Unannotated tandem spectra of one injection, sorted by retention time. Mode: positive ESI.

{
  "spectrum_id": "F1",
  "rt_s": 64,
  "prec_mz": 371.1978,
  "peaks": {"59.0619": 419, "111.0420": 41, "129.0548": 179, "147.0653": 63, "175.0145": 171, "241.1786": 93, "268.2628": 1000, "279.1587": 106, "311.2197": 87, "315.1357": 390, "353.2679": 66, "354.1725": 59, "371.1985": 629}
}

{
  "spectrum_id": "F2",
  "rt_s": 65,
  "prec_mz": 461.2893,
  "peaks": {"444.2115": 19, "461.2874": 1000}
}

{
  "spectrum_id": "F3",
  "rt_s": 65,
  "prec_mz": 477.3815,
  "peaks": {"102.1266": 226, "310.2072": 34, "317.1183": 35, "336.2555": 18, "376.2631": 52, "382.3039": 10, "421.1219": 10, "475.8624": 21, "477.3776": 1000}
}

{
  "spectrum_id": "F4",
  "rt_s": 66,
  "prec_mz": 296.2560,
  "peaks": {"149.0224": 1000, "205.0855": 153, "279.1576": 255, "296.2555": 896}
}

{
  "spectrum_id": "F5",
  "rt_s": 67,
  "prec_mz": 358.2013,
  "peaks": {"149.0224": 202, "205.0847": 51, "214.9471": 70, "214.9643": 53, "256.9634": 1000, "270.1777": 52, "274.9746": 401, "281.2092": 40, "281.2476": 53, "298.1709": 55, "309.2424": 221, "313.1466": 167, "317.0102": 99, "341.0727": 118, "341.0935": 450, "341.2681": 217, "341.3046": 44, "358.2020": 492}
}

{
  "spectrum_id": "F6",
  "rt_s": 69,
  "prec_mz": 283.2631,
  "peaks": {"57.0768": 58, "81.0727": 107, "83.0844": 56, "96.9529": 91, "114.9620": 121, "119.0841": 51, "121.0303": 261, "133.0967": 89, "149.0226": 1000, "151.0273": 85, "163.1504": 59, "171.0236": 61, "181.9826": 83, "227.0840": 82, "240.1480": 96, "265.1876": 101, "265.2215": 76, "283.2645": 78}
}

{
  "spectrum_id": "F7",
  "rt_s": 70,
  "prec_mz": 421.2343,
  "peaks": {"141.0867": 9, "146.9811": 44, "149.0200": 7, "171.1357": 8, "176.1129": 10, "203.0455": 17, "231.0153": 9, "241.1793": 27, "256.9674": 12, "293.1842": 20, "300.9939": 10, "303.2078": 7, "321.1461": 108, "338.9688": 112, "361.2132": 15, "376.2594": 142, "389.2592": 11, "421.2362": 1000}
}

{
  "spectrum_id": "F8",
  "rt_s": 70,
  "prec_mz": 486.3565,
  "peaks": {"88.1116": 746, "399.2556": 81, "469.1913": 150, "486.3548": 1000}
}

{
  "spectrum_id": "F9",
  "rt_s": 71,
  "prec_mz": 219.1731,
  "peaks": {"98.9747": 1000, "116.9863": 54, "158.9943": 83, "159.0325": 258, "177.0415": 105, "189.1267": 45, "203.1422": 66, "219.1741": 461}
}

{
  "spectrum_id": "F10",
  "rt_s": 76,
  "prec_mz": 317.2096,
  "peaks": {"98.9758": 47, "243.1406": 45, "256.2617": 23, "256.9643": 460, "257.1843": 23, "257.2194": 35, "274.9730": 72, "274.9830": 66, "299.0005": 25, "317.2067": 1000}
}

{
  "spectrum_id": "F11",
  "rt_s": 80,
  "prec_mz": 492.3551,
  "peaks": {"88.1122": 426, "184.0708": 76, "185.0769": 41, "251.0469": 38, "291.1943": 19, "303.1822": 52, "307.1078": 122, "307.2630": 26, "363.1718": 193, "375.2540": 72, "405.2497": 125, "419.2364": 161, "457.2903": 19, "474.3619": 19, "475.2945": 185, "492.3530": 1000}
}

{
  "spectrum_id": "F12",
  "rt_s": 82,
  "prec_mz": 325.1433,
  "peaks": {"77.0391": 66, "79.0558": 24, "81.0695": 26, "105.0332": 398, "119.0820": 16, "176.1078": 117, "206.0901": 26, "295.1960": 21, "307.2625": 102, "325.1431": 1000}
}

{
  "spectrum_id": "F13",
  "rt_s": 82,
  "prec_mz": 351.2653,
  "peaks": {"98.9837": 808, "104.9908": 91, "121.0972": 49, "173.1316": 58, "193.0713": 62, "211.1080": 184, "239.1383": 154, "291.1609": 1000, "309.1729": 373, "333.2359": 121, "334.2841": 142}
}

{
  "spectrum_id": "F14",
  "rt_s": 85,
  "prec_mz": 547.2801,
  "peaks": {"59.0619": 112, "89.0590": 45, "119.0842": 149, "121.0686": 82, "133.0856": 109, "165.0906": 44, "177.1103": 54, "184.0732": 91, "185.0762": 47, "209.1198": 94, "247.2036": 65, "291.2288": 114, "292.2395": 155, "403.2311": 193, "404.2345": 177, "529.3890": 79, "530.3759": 1000, "547.2754": 961}
}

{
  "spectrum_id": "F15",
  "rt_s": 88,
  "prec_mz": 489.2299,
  "peaks": {"105.0703": 413, "119.0476": 120, "121.0630": 26, "175.0134": 79, "207.1158": 22, "211.0637": 30, "249.1116": 47, "293.1026": 44, "331.1292": 102, "369.1669": 154, "383.1454": 106, "387.1888": 81, "392.3419": 41, "428.9789": 43, "429.1518": 96, "429.2785": 32, "431.1711": 43, "489.2256": 1000}
}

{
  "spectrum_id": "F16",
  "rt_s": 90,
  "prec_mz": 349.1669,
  "peaks": {"213.1658": 31, "267.1635": 617, "285.1719": 316, "289.1485": 49, "296.9164": 99, "303.1864": 50, "308.1891": 100, "308.2007": 38, "314.2245": 25, "326.1948": 26, "331.2599": 39, "331.9500": 26, "349.1685": 1000}
}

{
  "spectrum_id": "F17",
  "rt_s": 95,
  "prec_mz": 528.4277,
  "peaks": {"88.1203": 23, "201.1111": 167, "283.2645": 252, "339.2894": 54, "345.2957": 76, "367.1959": 21, "387.2907": 489, "469.2907": 160, "510.2946": 37, "526.7368": 25, "528.4286": 1000}
}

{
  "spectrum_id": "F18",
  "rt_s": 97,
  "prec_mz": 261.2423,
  "peaks": {"57.0756": 163, "85.0997": 94, "89.0613": 118, "98.9739": 1000, "99.9774": 87, "107.0666": 139, "140.0011": 147, "140.9599": 81, "140.9993": 121, "158.0086": 85, "158.9973": 214, "159.0295": 86, "160.0346": 244, "201.0206": 64, "201.0597": 96, "205.0991": 227, "215.0832": 66, "261.2422": 183}
}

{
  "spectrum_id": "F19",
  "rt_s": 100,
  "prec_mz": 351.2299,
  "peaks": {"81.0712": 30, "121.0983": 13, "137.1317": 42, "167.0363": 8, "209.1156": 9, "291.1443": 10, "293.1777": 185, "310.1971": 74, "311.1885": 53, "333.2369": 44, "333.2820": 33, "351.2297": 1000}
}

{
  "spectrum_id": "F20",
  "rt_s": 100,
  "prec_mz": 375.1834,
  "peaks": {"293.1793": 653, "311.1869": 204, "315.1776": 48, "334.2016": 61, "375.1827": 1000}
}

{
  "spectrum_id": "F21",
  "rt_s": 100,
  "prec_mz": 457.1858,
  "peaks": {"59.0647": 19, "277.2000": 82, "296.2902": 29, "299.1950": 406, "337.1670": 31, "337.2248": 31, "337.2577": 38, "374.2176": 24, "375.1811": 72, "375.2148": 24, "427.2448": 17, "457.1855": 1000}
}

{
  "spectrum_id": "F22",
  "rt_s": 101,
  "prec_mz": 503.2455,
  "peaks": {"105.0708": 209, "119.0477": 31, "119.0841": 492, "133.0627": 51, "164.0090": 104, "195.1264": 59, "249.1083": 33, "293.0989": 72, "338.9648": 58, "340.2912": 39, "375.1861": 54, "383.1481": 68, "383.1765": 137, "443.2705": 29, "444.2755": 88, "460.2518": 184, "486.3561": 112, "503.2397": 1000}
}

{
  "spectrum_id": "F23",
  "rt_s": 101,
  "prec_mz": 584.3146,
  "peaks": {"104.1048": 22, "162.9486": 18, "173.1513": 11, "371.2292": 19, "421.2293": 20, "481.1941": 21, "497.2793": 224, "524.1741": 22, "524.2645": 22, "524.3259": 39, "525.2361": 135, "525.2660": 11, "584.3098": 1000}
}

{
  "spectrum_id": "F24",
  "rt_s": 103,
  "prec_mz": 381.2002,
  "peaks": {"102.1279": 57, "260.9569": 78, "298.9520": 81, "299.1956": 1000, "307.2233": 47, "363.2510": 43, "363.2932": 138, "381.1976": 547}
}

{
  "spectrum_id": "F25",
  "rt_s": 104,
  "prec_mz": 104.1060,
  "peaks": {"58.0670": 300, "59.0783": 72, "60.0824": 301, "104.1072": 1000}
}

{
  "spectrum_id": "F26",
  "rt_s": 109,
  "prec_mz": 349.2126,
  "peaks": {"244.8845": 8, "286.8918": 11, "308.1521": 5, "314.9240": 12, "331.2622": 7, "331.9514": 7, "349.2112": 1000}
}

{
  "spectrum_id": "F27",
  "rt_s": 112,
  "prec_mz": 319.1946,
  "peaks": {"56.9678": 11, "110.9775": 10, "119.0186": 42, "135.0916": 17, "147.1167": 12, "151.0962": 18, "183.0315": 13, "256.2099": 15, "259.0641": 39, "302.2589": 25, "319.1939": 1000}
}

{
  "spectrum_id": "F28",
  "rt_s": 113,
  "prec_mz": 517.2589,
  "peaks": {"105.0709": 65, "119.0848": 428, "133.0637": 43, "210.1162": 22, "249.1099": 24, "293.0995": 42, "328.2951": 20, "334.2984": 20, "383.1888": 36, "397.1633": 45, "397.1948": 74, "414.2719": 23, "456.9416": 24, "457.2062": 43, "458.2959": 134, "473.3679": 24, "475.2157": 111, "517.2598": 1000}
}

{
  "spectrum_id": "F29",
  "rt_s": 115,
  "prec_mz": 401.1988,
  "peaks": {"281.1797": 11, "282.2764": 14, "284.2646": 18, "301.1196": 12, "319.1946": 104, "337.2097": 15, "340.9663": 12, "341.0927": 93, "341.1783": 73, "352.2961": 6, "359.1843": 5, "383.3240": 7, "384.3360": 7, "401.1982": 1000}
}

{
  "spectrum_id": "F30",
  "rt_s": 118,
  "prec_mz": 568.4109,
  "peaks": {"184.0723": 118, "492.3442": 56, "510.3554": 1000, "568.4102": 114}
}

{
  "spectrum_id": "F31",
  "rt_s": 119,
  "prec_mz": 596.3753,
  "peaks": {"263.1997": 26, "275.1999": 43, "293.2104": 44, "387.1983": 20, "499.0934": 29, "511.3624": 19, "523.2851": 44, "579.3439": 461, "596.3704": 1000}
}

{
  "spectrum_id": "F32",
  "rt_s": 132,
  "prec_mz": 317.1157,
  "peaks": {"57.0717": 15, "81.0733": 36, "83.0826": 9, "256.9607": 150, "257.2639": 64, "299.2669": 69, "299.3053": 35, "300.2572": 52, "317.1174": 1000}
}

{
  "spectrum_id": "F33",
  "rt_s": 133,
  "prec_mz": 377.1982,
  "peaks": {"256.9644": 52, "295.1935": 1000, "313.2047": 350, "331.2162": 53, "336.2200": 56, "377.1968": 419}
}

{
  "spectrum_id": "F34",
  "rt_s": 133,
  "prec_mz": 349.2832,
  "peaks": {"131.0919": 13, "149.1321": 7, "152.0677": 21, "244.8883": 44, "286.8958": 29, "287.8953": 10, "293.2105": 19, "296.9068": 15, "314.9259": 30, "331.9543": 26, "349.2813": 1000}
}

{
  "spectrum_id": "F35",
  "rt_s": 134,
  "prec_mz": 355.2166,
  "peaks": {"295.1943": 1000, "313.2050": 400, "331.2173": 58, "355.2156": 97}
}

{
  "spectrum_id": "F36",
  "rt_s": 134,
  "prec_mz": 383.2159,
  "peaks": {"301.1411": 284, "301.2110": 1000, "365.3040": 55, "383.2158": 628}
}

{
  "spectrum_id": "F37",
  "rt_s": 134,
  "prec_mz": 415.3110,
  "peaks": {"295.1945": 1000, "313.2053": 393, "331.2148": 56, "355.2167": 119, "355.2513": 63}
}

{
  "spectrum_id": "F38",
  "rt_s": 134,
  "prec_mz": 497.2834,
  "peaks": {"377.1970": 1000, "395.2067": 270, "437.1244": 46, "437.2109": 125, "437.2563": 113, "455.1407": 48, "455.2181": 62, "497.2801": 867}
}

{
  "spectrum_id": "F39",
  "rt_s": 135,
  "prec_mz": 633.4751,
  "peaks": {"377.1991": 46, "573.3474": 59, "573.4182": 1000, "591.4280": 143}
}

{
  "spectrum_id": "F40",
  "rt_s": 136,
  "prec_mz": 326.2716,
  "peaks": {"67.0570": 51, "81.0676": 75, "102.0899": 63, "174.9909": 115, "186.2192": 78, "250.9990": 58, "264.2684": 119, "282.2818": 70, "285.1681": 167, "285.2366": 358, "303.1726": 36, "303.2484": 209, "308.2567": 764, "308.2876": 73, "309.1654": 55, "309.2240": 44, "309.2411": 73, "326.2692": 1000}
}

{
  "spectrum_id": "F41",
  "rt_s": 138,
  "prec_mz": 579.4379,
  "peaks": {"220.1769": 39, "301.1408": 763, "301.2108": 567, "579.4355": 1000}
}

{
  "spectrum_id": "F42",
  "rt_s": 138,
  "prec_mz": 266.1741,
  "peaks": {"79.0550": 32, "101.0589": 68, "122.0341": 30, "149.0220": 517, "150.0264": 505, "206.0884": 26, "249.1347": 43, "249.1687": 115, "266.1724": 1000}
}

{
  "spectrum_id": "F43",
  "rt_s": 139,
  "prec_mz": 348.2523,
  "peaks": {"95.0839": 5, "153.1273": 7, "164.1556": 7, "174.9919": 21, "176.9879": 21, "253.0022": 63, "307.1963": 37, "313.2698": 109, "331.0031": 102, "348.2513": 1000}
}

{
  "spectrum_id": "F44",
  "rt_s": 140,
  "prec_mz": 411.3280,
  "peaks": {"81.0755": 61, "105.0712": 55, "119.0829": 49, "135.1160": 52, "143.0895": 64, "145.0999": 69, "159.1183": 109, "171.1145": 47, "191.1734": 75, "239.1446": 56, "245.1488": 56, "259.1705": 72, "299.1963": 47, "301.2183": 144, "310.1693": 206, "351.2261": 1000, "369.1240": 101, "393.3099": 107}
}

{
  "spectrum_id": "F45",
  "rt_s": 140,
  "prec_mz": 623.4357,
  "peaks": {"171.0019": 10, "331.1271": 13, "345.2107": 118, "351.2237": 7, "563.1404": 26, "567.2220": 22, "621.4042": 18, "623.4307": 1000}
}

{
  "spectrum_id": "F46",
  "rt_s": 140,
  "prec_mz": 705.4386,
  "peaks": {"184.0718": 13, "301.1393": 35, "301.2111": 9, "351.2267": 79, "427.2142": 172, "566.4138": 18, "623.4332": 64, "645.1316": 31, "645.2977": 13, "670.4482": 37, "688.4457": 76, "705.4396": 1000}
}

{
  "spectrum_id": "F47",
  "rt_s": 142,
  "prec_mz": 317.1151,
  "peaks": {"57.0747": 34, "95.0863": 43, "98.9802": 44, "256.9625": 229, "257.2216": 53, "257.2431": 36, "268.2357": 18, "274.9832": 18, "281.1763": 37, "299.3146": 371, "317.1158": 1000}
}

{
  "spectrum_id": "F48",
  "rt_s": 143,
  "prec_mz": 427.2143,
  "peaks": {"307.2416": 84, "324.3274": 840, "344.2137": 53, "345.2130": 67, "367.2030": 95, "427.2149": 1000}
}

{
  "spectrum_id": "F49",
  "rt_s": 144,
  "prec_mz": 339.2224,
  "peaks": {"135.1196": 52, "156.0458": 50, "256.9606": 48, "307.2621": 53, "321.2102": 1000, "321.2794": 99, "339.2223": 464}
}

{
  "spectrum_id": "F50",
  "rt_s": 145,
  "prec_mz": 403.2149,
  "peaks": {"321.2090": 914, "339.2226": 285, "343.2016": 291, "403.2142": 1000}
}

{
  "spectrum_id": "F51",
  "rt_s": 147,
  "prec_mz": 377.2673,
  "peaks": {"256.9677": 26, "334.1689": 28, "336.1859": 441, "354.1985": 73, "377.2675": 1000}
}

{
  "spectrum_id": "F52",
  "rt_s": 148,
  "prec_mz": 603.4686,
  "peaks": {"321.2104": 1000, "339.2206": 308, "603.4666": 704}
}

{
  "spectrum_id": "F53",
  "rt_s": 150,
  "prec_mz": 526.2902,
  "peaks": {"167.9788": 61, "184.0703": 21, "283.2652": 29, "465.2364": 481, "483.2466": 25, "526.2903": 1000}
}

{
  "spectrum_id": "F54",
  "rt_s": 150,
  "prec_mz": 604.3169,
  "peaks": {"219.1743": 13, "321.2093": 104, "322.2138": 104, "339.2201": 36, "340.2267": 19, "487.2822": 18, "546.3539": 20, "602.3833": 12, "604.3160": 1000}
}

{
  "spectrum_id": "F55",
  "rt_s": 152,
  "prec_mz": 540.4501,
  "peaks": {"89.0598": 80, "133.0848": 78, "177.1095": 51, "285.2797": 63, "327.2001": 65, "329.3029": 19, "479.3936": 23, "480.2001": 218, "498.2130": 57, "522.4141": 30, "523.4242": 441, "540.4476": 1000}
}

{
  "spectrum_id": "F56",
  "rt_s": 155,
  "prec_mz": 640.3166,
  "peaks": {"339.0286": 23, "395.0922": 28, "527.1870": 72, "528.1888": 129, "583.2496": 152, "584.2532": 480, "640.3171": 1000}
}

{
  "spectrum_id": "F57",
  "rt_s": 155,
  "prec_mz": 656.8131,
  "peaks": {"525.1821": 81, "527.1866": 56, "581.2447": 398, "582.2479": 97, "583.2511": 215, "584.2548": 244, "637.3083": 1000, "638.3134": 198, "639.3130": 331, "640.3170": 827, "654.3341": 126, "656.8104": 187}
}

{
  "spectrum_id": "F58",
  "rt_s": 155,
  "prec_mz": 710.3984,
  "peaks": {"74.0966": 191, "581.2440": 49, "637.2954": 15, "638.3130": 23, "659.2929": 339, "659.8084": 18, "660.2933": 34, "710.3962": 1000}
}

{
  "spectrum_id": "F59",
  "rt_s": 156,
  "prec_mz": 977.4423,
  "peaks": {"659.2903": 1000, "660.2948": 182, "977.4429": 812}
}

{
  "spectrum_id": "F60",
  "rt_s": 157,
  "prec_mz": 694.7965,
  "peaks": {"59.0619": 274, "525.1841": 112, "579.5361": 122, "581.2450": 444, "582.2482": 46, "637.3075": 1000, "638.3090": 64, "656.2808": 130, "656.7837": 50, "665.2862": 127, "686.2913": 273, "686.7889": 85, "694.8060": 528}
}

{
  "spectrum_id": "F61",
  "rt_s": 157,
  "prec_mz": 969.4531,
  "peaks": {"643.3156": 135, "644.3164": 24, "651.3032": 109, "651.8055": 36, "659.2900": 432, "660.2934": 84, "661.3275": 67, "969.4539": 1000}
}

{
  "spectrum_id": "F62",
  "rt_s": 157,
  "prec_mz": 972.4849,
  "peaks": {"581.2448": 168, "637.3076": 1000, "638.3122": 218, "654.3344": 289, "655.3376": 52, "972.4872": 163}
}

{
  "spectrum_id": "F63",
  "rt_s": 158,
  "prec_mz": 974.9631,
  "peaks": {"581.2431": 131, "637.3073": 1000, "638.3105": 201, "654.3328": 181, "659.2891": 728, "660.2926": 126, "974.9603": 681}
}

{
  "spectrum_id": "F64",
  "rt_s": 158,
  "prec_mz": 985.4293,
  "peaks": {"637.3058": 57, "659.2895": 986, "660.2914": 129, "675.2629": 1000, "676.2680": 179, "985.4287": 923}
}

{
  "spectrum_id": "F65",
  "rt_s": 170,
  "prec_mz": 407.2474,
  "peaks": {"347.2271": 1000, "347.2887": 42, "365.2346": 131, "407.2460": 52}
}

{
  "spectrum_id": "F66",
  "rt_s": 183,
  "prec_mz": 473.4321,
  "peaks": {"88.1121": 1000, "473.4315": 574}
}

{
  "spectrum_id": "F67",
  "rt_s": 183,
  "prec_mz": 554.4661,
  "peaks": {"73.0489": 46, "207.0313": 103, "223.0615": 176, "267.0002": 124, "281.0509": 183, "285.0122": 92, "297.0805": 62, "299.0584": 63, "327.1976": 52, "341.0176": 40, "355.0703": 768, "371.1018": 1000, "493.4119": 48, "519.1462": 66, "537.1511": 101, "537.4328": 150, "554.4648": 392}
}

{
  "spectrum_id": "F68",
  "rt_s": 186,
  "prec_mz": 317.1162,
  "peaks": {"98.9746": 40, "149.0574": 24, "214.9553": 49, "256.1575": 43, "256.9648": 521, "258.2539": 68, "274.9758": 112, "299.2786": 23, "300.2242": 23, "317.1144": 1000}
}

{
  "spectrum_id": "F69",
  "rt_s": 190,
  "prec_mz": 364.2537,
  "peaks": {"254.2575": 49, "255.2570": 134, "323.2263": 1000, "323.2613": 46, "327.2888": 61, "328.2909": 45, "329.2946": 616, "341.2365": 459, "347.3057": 527, "359.2511": 53}
}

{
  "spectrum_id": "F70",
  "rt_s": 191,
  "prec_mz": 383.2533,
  "peaks": {"301.1405": 45, "323.2257": 1000, "341.2367": 382, "359.2468": 40, "383.2541": 439}
}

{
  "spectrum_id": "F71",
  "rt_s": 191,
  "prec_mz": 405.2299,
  "peaks": {"323.2251": 1000, "341.2365": 445, "345.2176": 63, "359.2456": 70, "364.2554": 93, "405.2293": 527}
}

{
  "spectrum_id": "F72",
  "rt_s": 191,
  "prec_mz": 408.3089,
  "peaks": {"81.0187": 92, "149.0215": 90, "164.1042": 171, "178.1174": 115, "195.1218": 130, "206.1490": 71, "220.1681": 79, "221.1746": 576, "249.2046": 240, "250.1765": 846, "266.1716": 323, "278.2091": 375, "307.2508": 92, "362.3046": 360, "367.2794": 151, "391.2867": 107, "406.2943": 124, "408.3121": 1000}
}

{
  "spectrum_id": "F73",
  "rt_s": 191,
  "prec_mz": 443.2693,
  "peaks": {"309.2101": 483, "323.2261": 1000, "327.2205": 147, "341.2364": 365, "383.2491": 166, "383.2841": 77, "443.2689": 613}
}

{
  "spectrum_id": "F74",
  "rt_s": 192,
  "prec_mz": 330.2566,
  "peaks": {"75.0265": 183, "91.0542": 518, "92.0542": 99, "98.9824": 87, "121.0305": 193, "149.0224": 1000, "205.0841": 484, "239.0710": 98, "245.2201": 100, "270.2854": 157, "271.2630": 144, "282.2774": 235, "312.3282": 169, "313.1400": 622, "313.2365": 127, "313.2769": 254, "313.3120": 217, "315.2168": 85}
}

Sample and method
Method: QTOF positive mode
Run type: pooled QC
Data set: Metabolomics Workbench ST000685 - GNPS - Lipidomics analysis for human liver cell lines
